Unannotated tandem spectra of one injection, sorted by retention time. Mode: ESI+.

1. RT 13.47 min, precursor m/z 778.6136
743.618 / 15
778.615 / 100

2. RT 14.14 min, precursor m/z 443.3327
413.287 / 23
413.302 / 100
413.313 / 100
413.325 / 53
413.796 / 31
413.804 / 69
413.813 / 77
413.819 / 62
413.827 / 31
443.330 / 84

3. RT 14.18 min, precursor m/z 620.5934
262.256 / 12
602.452 / 12
602.566 / 87
602.577 / 64
602.584 / 76
602.594 / 94
620.585 / 64
620.592 / 100

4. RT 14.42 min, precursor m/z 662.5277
662.487 / 40
662.513 / 40
662.520 / 85
662.531 / 100
662.538 / 55
662.546 / 80
662.553 / 85
662.586 / 40
662.607 / 50
662.626 / 40

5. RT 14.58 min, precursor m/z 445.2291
59.061 / 16
59.070 / 10
341.006 / 10
428.361 / 10
429.086 / 16
445.227 / 100

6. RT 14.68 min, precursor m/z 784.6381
281.253 / 5
439.382 / 10
767.531 / 10
767.664 / 10
784.633 / 72
784.645 / 100

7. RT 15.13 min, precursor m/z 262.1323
59.067 / 5
97.997 / 5
125.074 / 5
135.051 / 5
150.023 / 5
158.050 / 5
160.987 / 5
160.989 / 5
262.132 / 55
262.134 / 100

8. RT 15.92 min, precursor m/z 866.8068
579.526 / 6
866.800 / 65
866.817 / 100

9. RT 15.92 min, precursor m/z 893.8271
858.662 / 5
893.821 / 66
893.834 / 100

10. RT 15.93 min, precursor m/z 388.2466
241.178 / 11
269.928 / 11
355.082 / 11
371.216 / 34
371.222 / 34
371.230 / 39
371.238 / 16
371.312 / 22
388.241 / 39
388.250 / 100

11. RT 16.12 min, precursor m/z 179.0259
72.047 / 20
118.972 / 20
120.973 / 60
120.979 / 60
120.982 / 40
137.999 / 100
162.000 / 40

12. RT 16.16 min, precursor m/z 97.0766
55.053 / 5
56.053 / 5
56.058 / 9
68.053 / 5
69.066 / 5
70.066 / 5
79.055 / 5
82.049 / 5
97.074 / 100
97.079 / 62

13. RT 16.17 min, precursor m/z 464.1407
74.100 / 36
431.096 / 36
447.104 / 76
447.116 / 88
447.122 / 76
447.131 / 59
464.137 / 100
464.143 / 88

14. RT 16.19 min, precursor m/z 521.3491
179.026 / 12
463.264 / 8
463.288 / 52
463.300 / 100
463.321 / 20
521.347 / 28

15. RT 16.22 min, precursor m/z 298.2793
58.079 / 9
59.064 / 18
197.091 / 18
240.051 / 18
248.241 / 18
248.270 / 18
263.134 / 9
263.191 / 9
266.254 / 46
298.277 / 100

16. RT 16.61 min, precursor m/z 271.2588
67.054 / 5
253.129 / 11
271.262 / 100

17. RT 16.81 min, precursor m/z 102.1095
58.068 / 21
60.048 / 100
60.085 / 73
74.098 / 44

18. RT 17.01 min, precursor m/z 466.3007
449.131 / 50
449.137 / 44
466.300 / 100

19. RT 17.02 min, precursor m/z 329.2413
98.982 / 10
174.990 / 26
174.993 / 26
176.988 / 31
251.002 / 16
252.992 / 26
252.996 / 26
253.003 / 21
329.238 / 53
329.246 / 100

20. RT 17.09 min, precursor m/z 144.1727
59.068 / 14
60.045 / 19
60.053 / 9
74.100 / 9
102.089 / 29
102.095 / 19
102.125 / 9
144.170 / 48
144.175 / 100

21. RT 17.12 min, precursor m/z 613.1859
613.151 / 30
613.162 / 40
613.169 / 100
613.176 / 60
613.186 / 70
613.333 / 25
613.431 / 25
613.459 / 35
613.470 / 35
613.501 / 40

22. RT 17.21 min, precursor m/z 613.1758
552.934 / 18
613.169 / 100

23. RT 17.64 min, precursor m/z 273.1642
59.061 / 10
59.070 / 10
214.998 / 30
215.006 / 15
273.161 / 60
273.166 / 100

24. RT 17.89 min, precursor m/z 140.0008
54.991 / 7
97.955 / 7
98.072 / 7
98.973 / 59
98.977 / 100
99.091 / 7
140.000 / 36
140.003 / 29

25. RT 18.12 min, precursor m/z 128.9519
58.065 / 4
84.085 / 4
84.959 / 4
84.968 / 4
86.096 / 4
87.056 / 19
128.949 / 62
128.956 / 100

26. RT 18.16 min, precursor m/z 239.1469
89.059 / 11
89.064 / 11
133.083 / 11
177.116 / 7
183.117 / 7
197.088 / 7
197.147 / 7
239.150 / 100

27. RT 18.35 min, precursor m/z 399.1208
59.059 / 7
59.065 / 18
299.159 / 10
399.115 / 59
399.124 / 100

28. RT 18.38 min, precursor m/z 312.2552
221.226 / 39
245.218 / 39
263.235 / 80
295.257 / 100
295.269 / 100

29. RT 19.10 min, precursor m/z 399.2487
59.061 / 65
338.972 / 65
399.250 / 100

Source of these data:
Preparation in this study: Plasma lipid extraction; UPLC (ACQUITY H-Class) coupled to TripleTOF 5600 mass spectrometer.
Run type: pooled QC
Data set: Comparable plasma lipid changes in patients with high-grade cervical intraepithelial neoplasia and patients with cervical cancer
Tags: Cervical cancer, Lipid metabolism
